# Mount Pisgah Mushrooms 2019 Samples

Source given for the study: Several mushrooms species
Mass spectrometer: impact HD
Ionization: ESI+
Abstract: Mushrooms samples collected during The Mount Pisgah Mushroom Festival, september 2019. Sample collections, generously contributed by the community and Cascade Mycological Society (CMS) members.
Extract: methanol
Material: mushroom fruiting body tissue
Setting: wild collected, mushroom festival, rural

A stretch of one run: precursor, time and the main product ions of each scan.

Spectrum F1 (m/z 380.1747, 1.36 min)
120.056 | 999
121.060 | 190
72.050 | 116
219.131 | 114
281.101 | 107
70.034 | 104
86.069 | 104
252.109 | 101
295.154 | 67
129.079 | 66
110.045 | 58
165.034 | 53
321.144 | 52
173.075 | 49
103.026 | 47
186.104 | 46
207.094 | 46
235.102 | 44
170.059 | 43
182.064 | 43
148.049 | 42
247.103 | 42
115.064 | 40

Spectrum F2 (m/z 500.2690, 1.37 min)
183.130 | 999
70.035 | 335
358.186 | 308
211.127 | 280
261.133 | 237
129.078 | 202
184.134 | 158
141.079 | 142
169.079 | 142
240.119 | 131
359.198 | 115
288.108 | 111
201.107 | 97
259.113 | 91
162.053 | 88
187.087 | 87
115.062 | 86
498.243 | 82
500.274 | 81
86.068 | 77
213.111 | 76
185.139 | 75
203.087 | 72
231.082 | 70
231.053 | 66
159.056 | 64
244.118 | 64
155.056 | 63
207.095 | 62
186.104 | 60
455.168 | 59
172.053 | 58
369.187 | 58
211.098 | 57
151.017 | 56
283.130 | 56

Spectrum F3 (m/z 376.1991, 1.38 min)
129.079 | 999
209.076 | 658
84.052 | 484
120.057 | 456
227.087 | 398
86.067 | 194
110.046 | 157
162.057 | 124
245.101 | 109
116.011 | 108
102.029 | 94
170.975 | 93
376.197 | 92
155.060 | 87
127.064 | 82
72.052 | 80
136.052 | 80
139.066 | 80
132.082 | 78
130.062 | 78
134.020 | 76
143.092 | 75
85.054 | 74
279.121 | 72
263.109 | 71
330.195 | 69
358.189 | 68
359.176 | 62
112.052 | 60
196.117 | 59
216.121 | 57
159.099 | 57
227.062 | 57
335.158 | 57
302.165 | 55
130.084 | 54

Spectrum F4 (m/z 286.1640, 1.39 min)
110.046 | 999
156.055 | 293
86.068 | 264
238.177 | 260
70.034 | 188
284.186 | 157
127.062 | 146
152.044 | 115
93.017 | 111
116.045 | 105
95.031 | 103
111.050 | 98
173.073 | 97
229.139 | 91
147.091 | 88
72.050 | 86
120.056 | 86
129.079 | 74
84.053 | 74
111.030 | 72
155.062 | 68
115.060 | 67
130.079 | 62
165.113 | 62
242.187 | 55
245.152 | 53
130.063 | 53
186.087 | 53
84.016 | 52
239.126 | 49
124.056 | 47
173.109 | 46
185.084 | 46
214.945 | 46
128.067 | 45
142.002 | 45

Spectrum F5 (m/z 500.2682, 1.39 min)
183.130 | 999
358.188 | 580
211.126 | 326
261.131 | 227
240.119 | 225
169.077 | 176
70.036 | 155
86.066 | 138
155.059 | 110
201.104 | 110
184.137 | 94
141.079 | 86
498.239 | 85
231.084 | 84
148.038 | 78
84.052 | 73
497.229 | 73
159.058 | 72
284.151 | 70
157.113 | 69
173.071 | 69
162.054 | 67
136.053 | 64
429.227 | 63
115.058 | 62
251.089 | 58
145.038 | 56
186.103 | 56
268.117 | 56
212.085 | 54
213.076 | 54
102.027 | 54
129.078 | 54
212.119 | 54
197.107 | 52
269.106 | 52

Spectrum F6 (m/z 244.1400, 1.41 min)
85.000 | 999
83.021 | 221
101.034 | 113
185.062 | 93
144.081 | 68
244.138 | 59
84.052 | 51
110.046 | 48

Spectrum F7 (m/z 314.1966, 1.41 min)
169.113 | 999
70.034 | 491
197.110 | 169
203.097 | 134
229.138 | 134
129.080 | 109
157.076 | 94
170.117 | 83
86.070 | 78
175.098 | 78
110.047 | 69
185.084 | 57
268.083 | 54
72.052 | 51
190.029 | 49
217.141 | 49
215.123 | 48
212.117 | 47
84.015 | 46
144.049 | 46
111.029 | 44
170.054 | 42
114.068 | 41
147.026 | 40

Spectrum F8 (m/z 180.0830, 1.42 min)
120.057 | 999
103.028 | 616
84.053 | 165
121.059 | 65
104.031 | 59
91.026 | 52
93.041 | 50
121.041 | 46

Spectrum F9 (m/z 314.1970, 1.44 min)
169.113 | 999
70.035 | 461
203.095 | 240
86.068 | 232
110.047 | 217
91.026 | 166
217.136 | 166
72.049 | 166
197.113 | 130
116.046 | 117
129.081 | 115
84.052 | 111
173.107 | 110
112.062 | 109
170.114 | 103
84.015 | 97
185.086 | 77
152.088 | 76
95.032 | 74
120.053 | 74
211.130 | 72
183.129 | 70
115.062 | 63
130.066 | 62
136.050 | 55
156.056 | 52
81.005 | 51
84.998 | 51
98.031 | 51
144.043 | 51
256.119 | 51
180.063 | 49
204.099 | 48
82.036 | 46
152.058 | 46
186.067 | 46

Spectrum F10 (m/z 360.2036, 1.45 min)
86.068 | 999
199.162 | 324
129.081 | 321
200.110 | 259
84.052 | 202
247.116 | 196
70.035 | 180
307.153 | 146
136.053 | 143
116.045 | 108
325.165 | 95
120.057 | 93
84.017 | 91
130.063 | 90
110.045 | 89
181.078 | 86
130.083 | 80
226.124 | 65
162.058 | 63
218.125 | 63
227.158 | 62
259.108 | 62
141.044 | 61
194.100 | 60
256.154 | 60
342.188 | 60
124.051 | 59
145.028 | 57
201.116 | 57
144.046 | 56
164.085 | 55
182.062 | 54
209.080 | 54
159.070 | 53
256.107 | 53
71.037 | 52

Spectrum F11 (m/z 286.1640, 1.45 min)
110.046 | 999
127.061 | 417
70.035 | 343
155.061 | 196
238.177 | 194
84.054 | 193
284.184 | 173
129.080 | 170
116.044 | 165
229.139 | 161
156.057 | 153
95.032 | 84
86.066 | 82
115.063 | 79
91.027 | 77
185.080 | 76
147.088 | 76
209.132 | 66
105.045 | 65
175.100 | 64
144.077 | 62
240.164 | 61
120.058 | 58
93.020 | 55
112.060 | 54
228.107 | 52
107.058 | 52
128.047 | 51
149.974 | 51
195.100 | 51

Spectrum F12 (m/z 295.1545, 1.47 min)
136.052 | 999
119.024 | 132
91.027 | 121
120.057 | 109
137.056 | 86
